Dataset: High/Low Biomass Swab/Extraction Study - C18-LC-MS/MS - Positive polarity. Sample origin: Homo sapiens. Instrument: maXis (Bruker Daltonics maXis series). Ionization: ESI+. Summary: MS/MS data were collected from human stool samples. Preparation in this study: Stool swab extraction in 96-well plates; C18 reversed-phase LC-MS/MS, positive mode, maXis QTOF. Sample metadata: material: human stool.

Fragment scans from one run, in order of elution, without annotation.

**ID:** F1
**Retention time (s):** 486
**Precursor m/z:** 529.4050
> 95.0842|219
> 172.1059|263
> 217.0707|237
> 251.1179|252
> 256.1237|292
> 360.7640|230
> 365.1313|223
> 407.3268|266
> 449.3552|296
> 529.4075|1000

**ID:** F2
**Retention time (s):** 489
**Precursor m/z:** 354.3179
> 99.0629|230
> 112.1213|213
> 113.0770|201
> 117.0716|182
> 313.2082|235
> 313.2960|204
> 314.2940|187
> 331.3003|562
> 332.3054|261
> 354.3217|1000

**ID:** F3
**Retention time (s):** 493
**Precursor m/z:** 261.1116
> 136.1038|96
> 186.1182|106
> 220.1577|78
> 233.0527|69
> 243.9459|117
> 244.1478|85
> 256.2801|90
> 258.1870|58
> 259.2679|131
> 261.1108|1000

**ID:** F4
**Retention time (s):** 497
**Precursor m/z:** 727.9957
> 89.0632|281
> 133.0870|411
> 177.1136|292
> 365.1350|437
> 683.3846|239
> 685.4403|474
> 694.9383|250
> 719.5032|253
> 725.5168|524
> 727.9972|1000

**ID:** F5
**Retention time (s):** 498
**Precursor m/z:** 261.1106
> 90.9749|86
> 93.9958|107
> 149.0772|92
> 180.1078|83
> 185.1292|101
> 203.1161|128
> 217.2026|120
> 221.1674|101
> 222.0435|144
> 261.1118|1000

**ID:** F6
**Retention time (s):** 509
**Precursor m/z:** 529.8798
> 124.0839|335
> 133.0855|732
> 144.0745|593
> 155.1978|340
> 254.1405|512
> 365.1381|479
> 521.3632|775
> 521.8735|670
> 527.3264|349
> 529.8838|1000

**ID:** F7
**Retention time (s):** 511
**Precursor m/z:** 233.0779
> 103.0738|257
> 130.0844|629
> 164.0922|287
> 172.0965|970
> 173.1008|238
> 174.0745|248
> 174.1032|297
> 184.9804|307
> 200.9936|243
> 233.0768|1000

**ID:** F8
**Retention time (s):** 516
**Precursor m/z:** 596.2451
> 177.1133|91
> 200.1350|93
> 254.1000|107
> 255.1194|90
> 337.1153|114
> 365.1362|1000
> 366.1411|168
> 367.1440|87
> 444.3032|86
> 593.3268|98

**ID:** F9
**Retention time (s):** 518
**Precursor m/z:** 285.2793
> 84.9015|1000
> 97.1034|900
> 103.0760|1000
> 114.1326|950
> 148.9876|800
> 163.1490|950
> 235.8901|817
> 239.2057|1000
> 243.1237|1000
> 279.8950|917

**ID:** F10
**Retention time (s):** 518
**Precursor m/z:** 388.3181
> 80.9458|105
> 149.0241|320
> 187.0387|113
> 223.0699|101
> 300.1219|129
> 329.2354|90
> 342.3156|127
> 371.2431|101
> 373.0112|92
> 388.3177|1000

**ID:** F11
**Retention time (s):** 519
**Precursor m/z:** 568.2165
> 172.0968|153
> 173.1039|142
> 254.1028|244
> 283.1440|180
> 323.1384|132
> 327.2615|135
> 337.1052|1000
> 338.1077|228
> 338.1624|139
> 566.3040|144

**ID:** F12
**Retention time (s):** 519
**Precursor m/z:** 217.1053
> 107.0600|87
> 111.0777|92
> 158.0994|140
> 159.1586|12
> 186.1289|106
> 196.1081|26
> 199.0284|104
> 217.1072|1000

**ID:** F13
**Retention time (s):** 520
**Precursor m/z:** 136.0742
> 108.0517|249
> 109.0751|224
> 136.0766|1000

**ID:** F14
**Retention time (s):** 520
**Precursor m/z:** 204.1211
> 87.0434|965
> 88.0481|879
> 130.0825|776
> 146.0725|724
> 150.0060|759
> 161.0831|690
> 161.1134|655
> 162.0941|949
> 162.9102|897
> 164.0847|1000

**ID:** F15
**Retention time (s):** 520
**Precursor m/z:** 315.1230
> 86.0945|198
> 105.0317|412
> 118.0396|195
> 149.0603|1000
> 149.0869|210
> 150.0653|280
> 172.1320|218
> 185.0291|218
> 200.8726|241
> 229.0903|234

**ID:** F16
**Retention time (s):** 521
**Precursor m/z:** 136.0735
> 109.0129|1000
> 117.9620|686

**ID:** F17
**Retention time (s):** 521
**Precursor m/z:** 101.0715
> 89.3007|38
> 101.0705|1000

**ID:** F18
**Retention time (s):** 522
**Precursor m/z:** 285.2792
> 117.0934|774
> 153.1072|823
> 177.0711|904
> 192.8697|904
> 205.1873|823
> 223.1293|791
> 239.1533|1000
> 243.1515|839
> 261.8918|871
> 279.9063|791

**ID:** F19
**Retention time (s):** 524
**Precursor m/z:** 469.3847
> 83.0720|51
> 154.0605|85
> 204.1971|48
> 208.9118|44
> 254.1009|81
> 269.0027|61
> 269.8676|41
> 274.1895|50
> 381.2734|50
> 469.3839|1000

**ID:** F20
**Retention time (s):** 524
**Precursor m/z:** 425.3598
> 109.1041|69
> 116.1078|61
> 216.0262|56
> 221.1319|76
> 234.1645|62
> 301.1006|60
> 377.2505|60
> 423.2376|66
> 423.4330|173
> 425.3581|1000

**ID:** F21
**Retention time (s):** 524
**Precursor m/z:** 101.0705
> 98.0086|439
> 101.0695|1000

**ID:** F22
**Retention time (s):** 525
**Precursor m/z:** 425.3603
> 163.0750|93
> 192.1824|82
> 217.0910|83
> 225.0874|113
> 255.0905|111
> 341.1555|80
> 365.1406|129
> 407.3219|88
> 423.4273|90
> 425.3623|1000

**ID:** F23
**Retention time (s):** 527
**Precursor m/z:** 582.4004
> 115.1102|209
> 243.1765|80
> 268.1179|83
> 270.1581|82
> 272.1913|85
> 337.1036|341
> 338.1075|101
> 365.1360|135
> 580.4242|108
> 582.4005|1000

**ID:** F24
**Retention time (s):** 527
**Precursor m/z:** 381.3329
> 127.0822|763
> 153.1610|645
> 162.9072|671
> 162.9963|645
> 268.1110|829
> 338.3776|645
> 345.3288|777
> 359.2473|1000
> 379.3708|777
> 381.3382|816

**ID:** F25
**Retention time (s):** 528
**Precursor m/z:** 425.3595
> 147.0978|76
> 167.0981|72
> 252.8691|71
> 297.2622|80
> 309.2725|75
> 365.1317|134
> 383.9912|80
> 408.4900|74
> 423.4399|78
> 425.3575|1000

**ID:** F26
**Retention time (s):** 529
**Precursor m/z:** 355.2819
> 82.9451|143
> 134.0583|138
> 184.8853|133
> 189.0420|133
> 218.0791|166
> 310.2917|151
> 336.3032|184
> 338.3480|130
> 353.2740|130
> 355.2796|1000

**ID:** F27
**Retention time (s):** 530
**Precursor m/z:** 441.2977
> 137.1305|249
> 233.1796|261
> 271.1000|265
> 272.1650|269
> 284.1714|249
> 287.0442|237
> 295.6740|237
> 394.2036|257
> 438.4964|302
> 441.2974|1000

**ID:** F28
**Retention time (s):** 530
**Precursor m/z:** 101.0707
> 101.0351|330
> 101.0719|1000
> 101.1031|178
> 101.4592|81

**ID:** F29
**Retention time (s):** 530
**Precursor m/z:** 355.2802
> 157.0808|146
> 164.0819|152
> 211.0926|160
> 219.2141|207
> 284.2853|169
> 308.0152|175
> 311.1776|210
> 337.3287|160
> 338.3321|155
> 355.2835|1000

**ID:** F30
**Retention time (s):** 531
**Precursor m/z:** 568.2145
> 172.0948|175
> 185.1346|208
> 214.1543|131
> 254.1008|288
> 337.1064|1000
> 338.1086|578
> 353.8118|129
> 365.1357|236
> 505.6125|129
> 566.4280|127
